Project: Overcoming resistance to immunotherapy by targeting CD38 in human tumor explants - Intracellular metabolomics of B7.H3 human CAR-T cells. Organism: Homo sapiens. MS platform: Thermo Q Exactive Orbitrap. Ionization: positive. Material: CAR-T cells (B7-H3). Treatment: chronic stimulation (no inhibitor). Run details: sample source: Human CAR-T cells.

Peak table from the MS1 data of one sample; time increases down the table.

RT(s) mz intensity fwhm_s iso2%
855 185.119 7.4e5 14 -
855 128.082 2.5e5 40 -
856 710.222 3.0e5 13 -
856 710.365 2.3e5 8 -
857 101.071 1.9e6 13 -
862 714.977 3.8e5 5 -
863 128.954 1.2e6 126 -
863 112.087 9.3e5 41 -
863 156.077 7.6e5 86 -
863 120.095 4.3e5 40 -
864 304.900 2.8e5 228 -
866 202.119 5.6e5 34 -
870 229.130 4.0e5 36 -
871 189.135 1.4e6 19 -
871 322.910 3.7e5 226 -
871 400.888 2.7e5 227 -
883 235.093 1.6e6 25 -
886 204.098 3.6e5 29 -
891 236.124 2.8e5 24 -
899 147.077 1.3e6 37 -
900 129.066 5.5e5 41 -
907 221.113 9.4e5 35 -
908 203.103 7.6e5 36 -
908 120.066 4.4e5 142 -
919 166.071 6.7e5 116 -
920 284.197 3.8e5 142 -
925 262.888 5.3e5 20 -
925 284.870 3.5e5 20 -
927 257.933 9.7e5 20 -
938 128.107 4.2e5 501 -
939 119.082 1.9e6 32 -
939 168.139 5.8e5 475 -
940 88.076 1.2e6 168 -
966 153.114 2.7e5 84 -
967 128.954 1.8e6 130 -
967 187.144 3.3e5 449 -
967 258.110 3.0e5 6 -
970 236.124 3.1e5 26 -
986 136.062 4.5e5 254 -
987 176.103 1.8e6 23 -
1004 261.121 5.3e5 149 -
1010 351.938 3.4e5 171 -
1015 163.072 2.1e6 25 -
1015 164.103 5.7e5 34 -
1017 98.072 5.4e5 7 -
1027 75.055 4.1e5 31 -
1029 244.933 2.8e5 256 -
1036 197.017 3.1e5 35 -
1036 142.123 3.1e5 442 -
1036 146.154 3.1e5 434 -
1039 374.904 4.6e5 28 -
1041 143.040 1.0e6 165 -
1041 165.080 5.2e5 14 -
1041 105.066 4.5e5 25 -
1041 194.118 3.3e5 6 -
1041 119.040 2.9e5 38 -
1042 148.061 9.0e5 39 -
1042 165.093 3.4e5 12 -
1047 296.926 2.8e5 33 -
1047 266.915 2.4e5 32 -
1049 135.077 1.3e6 22 -
1049 166.085 6.4e5 15 -
1049 250.178 2.8e5 18 -
1049 144.077 2.5e5 34 -
1051 269.061 5.9e5 15 -
1051 147.077 3.1e5 28 -
1053 165.095 5.5e5 9 -
1054 194.115 1.0e6 20 -
1055 112.112 2.4e5 14 -
1056 191.084 3.3e5 16 -
1059 128.993 1.0e6 5 -
1060 234.077 2.0e6 57 -
1063 128.961 2.0e6 10 -
1063 166.975 2.4e5 10 -
1064 128.914 1.5e6 18 -
1064 102.974 6.9e5 22 -
1064 709.785 5.2e5 19 -
1066 382.879 1.6e6 24 -
1066 634.820 1.0e6 16 -
1066 541.820 7.1e5 23 -
1066 404.887 6.8e5 22 -
1066 897.757 5.1e5 18 -
1066 793.766 3.6e5 13 -
1066 209.973 3.3e5 26 -
1066 253.932 3.3e5 25 -
1067 954.686 8.0e5 21 -
1067 656.802 7.1e5 13 -
1067 659.779 6.2e5 17 -
1067 435.856 3.6e5 16 -
1067 254.933 3.2e5 11 -
1067 822.744 2.9e5 21 -
1067 908.782 2.7e5 7 -
1067 803.285 2.7e5 8 -
1067 128.280 2.4e5 11 -
1068 274.936 1.3e6 25 -
1068 274.926 1.3e6 25 -
1068 128.945 9.8e5 20 -
1068 612.838 9.6e5 15 -
1068 802.785 9.1e5 19 -
1068 106.972 6.0e5 29 -
1068 168.938 5.3e5 25 -
1068 888.741 4.6e5 18 -
1068 812.304 4.4e5 10 -
1068 784.737 3.9e5 17 -
1068 235.013 3.8e5 10 -
1068 275.031 3.8e5 10 -
1068 292.877 3.3e5 15 -
1068 84.964 3.1e5 14 -
1069 778.830 1.9e6 18 -
1069 105.042 1.4e6 17 -
1069 464.859 1.3e6 18 -
1069 605.793 1.2e6 18 -
1069 864.785 1.2e6 19 -
1069 655.833 8.5e5 21 -
1069 169.980 7.3e5 28 -
1069 739.815 6.5e5 19 -
1069 531.833 6.4e5 24 -
1069 842.802 6.2e5 19 -
1069 645.811 6.2e5 17 -
1069 656.834 6.0e5 14 -
1069 946.793 5.2e5 23 -
1069 504.850 5.0e5 16 -
1069 783.778 5.0e5 11 -
1069 770.313 4.6e5 22 -
1069 248.931 4.3e5 21 -
1069 442.902 4.2e5 26 -
1069 765.742 3.6e5 10 -
1069 357.909 3.3e5 22 -
1069 442.876 3.1e5 17 -
1069 477.847 3.1e5 16 -
1069 792.295 2.9e5 7 -
1069 75.200 2.8e5 23 -
1069 73.196 2.6e5 23 -
1069 378.880 2.6e5 16 -
1069 761.294 2.5e5 13 -
1069 79.647 2.4e5 21 -
1070 928.760 2.2e6 21 -
1070 610.866 1.9e6 24 -
1070 917.767 9.8e5 10 -
1070 699.797 8.5e5 15 -
1070 937.776 8.5e5 16 -
1070 862.812 7.7e5 18 -
1070 771.784 7.2e5 15 -
1070 866.727 6.9e5 22 -
1070 886.765 6.7e5 18 -
1070 539.848 6.6e5 21 -
1070 959.757 6.3e5 21 -
1070 813.775 5.8e5 17 -
1070 674.838 5.7e5 10 -
1070 885.796 5.6e5 21 -
1070 104.008 4.6e5 21 -
1070 423.880 4.4e5 15 -
1070 728.323 4.3e5 13 -
1070 926.785 4.1e5 18 -
1070 708.313 3.6e5 10 -
1070 781.304 3.2e5 23 -
1070 302.905 3.1e5 23 -
1070 75.201 3.0e5 22 -
1070 70.754 2.8e5 22 -
1071 242.284 2.1e6 25 -
1071 696.822 1.1e6 19 -
1071 665.821 1.0e6 19 -
1071 550.839 5.1e5 21 -
1071 848.720 5.1e5 21 -
1071 751.775 4.8e5 16 -
1071 948.765 4.3e5 22 -
1071 700.768 2.4e5 22 -
1073 698.766 2.1e6 22 -
1073 826.740 1.8e6 21 -
1073 727.822 1.2e6 16 -
1073 707.811 1.1e6 14 -
1073 623.829 1.1e6 16 -
1073 685.829 9.6e5 16 -
1073 603.821 8.5e5 14 -
1073 823.797 8.1e5 16 -
1073 729.793 7.4e5 16 -
1073 687.802 7.2e5 18 -
1073 678.770 7.2e5 9 -
1073 758.820 7.2e5 22 -
1073 824.766 6.3e5 14 -
1073 870.703 6.3e5 18 -
1073 572.806 6.2e5 13 -
1073 979.767 6.2e5 8 -
1073 601.848 5.8e5 16 -
1073 711.756 5.1e5 22 -
1073 317.916 5.0e5 24 -
1073 815.747 4.3e5 7 -
1073 359.896 4.3e5 24 -
1073 761.796 4.0e5 24 -
1073 360.897 3.9e5 13 -
1073 528.857 3.7e5 16 -
1073 72.758 3.3e5 22 -
1073 846.746 3.3e5 9 -
1073 72.757 2.9e5 22 -
1073 837.724 2.8e5 13 -
1074 844.776 2.1e6 21 -
1074 742.758 2.1e6 21 -
1074 780.803 1.5e6 17 -
1074 895.786 1.2e6 15 -
1074 866.759 1.2e6 11 -
1074 875.776 1.1e6 21 -
1074 833.786 1.1e6 15 -
1074 791.794 1.0e6 21 -
1074 769.812 1.0e6 23 -
1074 749.802 9.5e5 18 -
1074 128.970 8.5e5 20 -
1074 990.758 8.5e5 16 -
1074 910.722 8.2e5 18 -
1074 932.704 8.2e5 18 -
1074 466.842 7.6e5 18 -
1074 593.833 6.6e5 21 -
1074 561.829 6.4e5 21 -
1074 519.839 6.0e5 18 -
1074 572.852 5.4e5 15 -
1074 168.954 5.2e5 15 -
1074 740.785 5.2e5 18 -
1074 731.753 4.5e5 15 -
1074 907.779 4.4e5 16 -
1074 823.296 3.8e5 21 -
1074 142.967 3.4e5 23 -
1074 186.957 3.2e5 25 -
1074 835.758 3.2e5 16 -
1074 854.296 3.2e5 18 -
1074 896.285 2.8e5 7 -
1074 877.748 2.7e5 22 -
1074 70.753 2.6e5 19 -
1074 73.196 2.5e5 21 -
1075 274.923 1.1e6 25 -
1075 358.918 9.0e5 29 -
1075 499.829 8.0e5 16 -
1075 718.802 7.9e5 14 -
1075 667.793 5.9e5 19 -
1075 583.811 5.3e5 18 -
1075 510.852 5.0e5 18 -
1075 750.303 3.7e5 7 -
1075 209.942 3.0e5 23 -
1075 802.818 2.6e5 17 -
1075 128.927 2.6e5 26 -
1075 421.870 2.5e5 6 -
1076 968.777 1.7e6 22 -
1076 128.993 1.6e6 17 -
1076 811.804 1.3e6 19 -
1076 625.788 8.2e5 19 -
1076 581.839 7.7e5 19 -
1076 717.833 7.6e5 22 -
1076 509.851 7.6e5 22 -
1076 488.843 7.3e5 23 -
1076 643.839 6.3e5 24 -
1076 292.921 6.0e5 22 -
1076 855.766 5.9e5 17 -
1076 286.928 3.5e5 29 -
1076 275.033 3.1e5 14 -
1076 77.643 3.0e5 19 -
1076 70.316 2.9e5 22 -
1076 84.964 2.8e5 10 -
1076 77.642 2.7e5 18 -
1077 853.795 1.2e6 22 -
1077 950.739 9.3e5 18 -
1077 234.902 6.9e5 11 -
1077 532.834 3.9e5 23 -
1077 678.815 3.9e5 16 -
1078 128.937 9.5e5 19 -
1078 243.288 3.8e5 24 -
1078 559.856 3.5e5 11 -
1078 446.878 3.1e5 9 -
1078 773.756 3.0e5 9 -
1079 128.947 2.3e6 11 -
1079 638.797 3.2e5 23 -
1079 235.012 2.9e5 11 -
1081 212.033 9.6e5 32 -
1081 128.938 5.8e5 30 -
1082 128.939 4.2e5 10 -
1083 234.908 9.5e5 10 -
1083 340.861 4.0e5 7 -
1083 168.940 3.0e5 7 -
1085 128.916 9.9e5 8 -
1085 378.880 2.5e5 13 -
1087 128.972 2.8e5 12 -
1089 78.956 9.2e5 6 -
1089 180.964 6.2e5 21 -
1089 484.896 2.5e5 15 -
1090 330.877 2.3e5 17 -
1091 88.076 9.6e5 15 -
1091 480.858 3.4e5 13 -
1091 524.822 3.3e5 14 -
1091 564.840 2.7e5 13 -
1091 630.785 2.6e5 12 -
1091 163.072 2.5e5 23 -
1092 396.849 2.0e6 14 8
1092 462.821 1.2e6 14 -
1092 418.857 7.2e5 15 -
1092 224.913 7.0e5 14 -
1092 502.814 6.3e5 14 -
1092 140.972 6.1e5 24 -
1092 502.839 3.7e5 10 -
1092 546.804 2.5e5 16 -
1092 692.786 2.4e5 13 -
1093 334.874 9.5e5 14 -
1093 568.785 5.7e5 16 -
1093 268.903 5.5e5 13 -
1093 608.778 3.0e5 12 -
1093 608.804 2.8e5 14 -
1093 586.822 2.6e5 15 -
1093 674.749 2.5e5 15 -
1093 436.841 2.4e5 14 -
1094 440.839 5.1e5 13 -
1094 312.892 3.1e5 12 -
1094 670.804 2.4e5 15 -
1098 478.795 6.1e5 18 -
1098 518.788 3.4e5 15 -
1098 584.760 3.4e5 13 -
1098 350.848 3.2e5 15 -
1099 266.866 2.3e6 14 14
1099 306.858 1.7e6 19 14
1099 162.900 1.2e6 13 -
1099 372.830 1.1e6 23 -
1099 200.894 9.5e5 15 -
1099 412.823 8.0e5 19 -
1100 456.813 2.3e5 20 -
1101 94.930 1.2e6 14 -
1101 282.840 6.8e5 17 -
1104 486.840 1.4e6 7 -
1104 200.201 1.3e6 8 -
1104 552.812 1.1e6 10 -
1104 402.883 1.1e6 5 -
1104 208.939 1.0e6 5 -
1104 424.865 1.0e6 5 -
1104 158.154 9.8e5 27 -
1104 318.900 7.8e5 5 -
1104 152.048 6.6e5 111 -
1104 202.180 6.5e5 23 -
1104 144.982 5.8e5 21 -
1104 486.866 5.7e5 10 -
1104 314.903 5.5e5 6 -
1104 508.848 5.2e5 8 -
1104 146.154 5.2e5 22 -
1104 129.139 5.2e5 23 -
1104 144.139 4.9e5 30 -
1104 210.089 4.8e5 24 -
1104 570.848 4.6e5 11 -
1104 136.062 4.5e5 112 -
1104 530.830 4.5e5 12 -
1104 592.830 4.0e5 12 -
1104 194.118 3.8e5 8 -
1104 464.884 3.7e5 10 -
1104 142.123 3.2e5 118 -
1104 125.071 3.1e5 113 -
1104 526.885 2.9e5 8 -
1104 608.777 2.8e5 6 -
1104 230.212 2.8e5 18 -
1104 548.867 2.8e5 12 -
1104 128.144 2.8e5 40 -
1104 184.206 2.8e5 16 -
1104 146.981 2.5e5 112 -
1104 178.874 2.5e5 11 -
1104 112.112 2.5e5 28 -
1104 220.183 2.4e5 19 -
1105 176.876 1.1e6 14 -
1105 322.832 6.2e5 18 -
1105 388.804 5.3e5 18 -
1106 428.797 4.3e5 19 -
1106 494.769 3.6e5 19 -
1107 98.071 2.8e5 8 -
1115 380.875 1.8e6 5 -
1115 446.847 1.2e6 5 -
1115 486.840 7.6e5 5 -
1115 552.812 5.7e5 5 -
1118 83.061 2.0e6 16 -
1118 318.900 1.2e6 5 -
1118 105.043 9.6e5 8 -
1118 296.918 7.4e5 5 -
1118 252.929 6.7e5 5 -
1118 208.939 6.0e5 5 -
1118 402.883 5.7e5 5 -
1118 424.865 4.4e5 8 -
1118 314.903 3.3e5 11 -
1118 81.045 3.1e5 55 -
1123 552.812 2.8e5 7 -
1127 194.116 4.3e5 49 -
1134 173.137 2.4e5 93 -
1138 172.133 2.4e6 93 -
1138 88.076 9.4e5 105 -
1139 168.139 4.8e5 107 -
1139 155.107 3.0e5 93 -
1147 109.101 3.5e5 82 -
1158 343.145 1.1e6 33 -
1158 228.196 5.0e5 109 -
1159 143.040 1.4e6 47 -
1176 123.041 6.3e5 82 14
1176 164.067 4.1e5 81 -
1176 139.018 3.6e5 81 -
1181 239.139 1.5e6 82 -
1181 128.107 3.7e5 109 -
1182 296.926 4.9e5 78 -
1182 190.108 4.6e5 82 -
1182 187.144 2.4e5 93 -
1184 214.091 6.6e5 82 -
1184 198.001 4.2e5 76 -
1184 175.119 2.7e5 82 -
1190 297.960 3.4e5 62 -
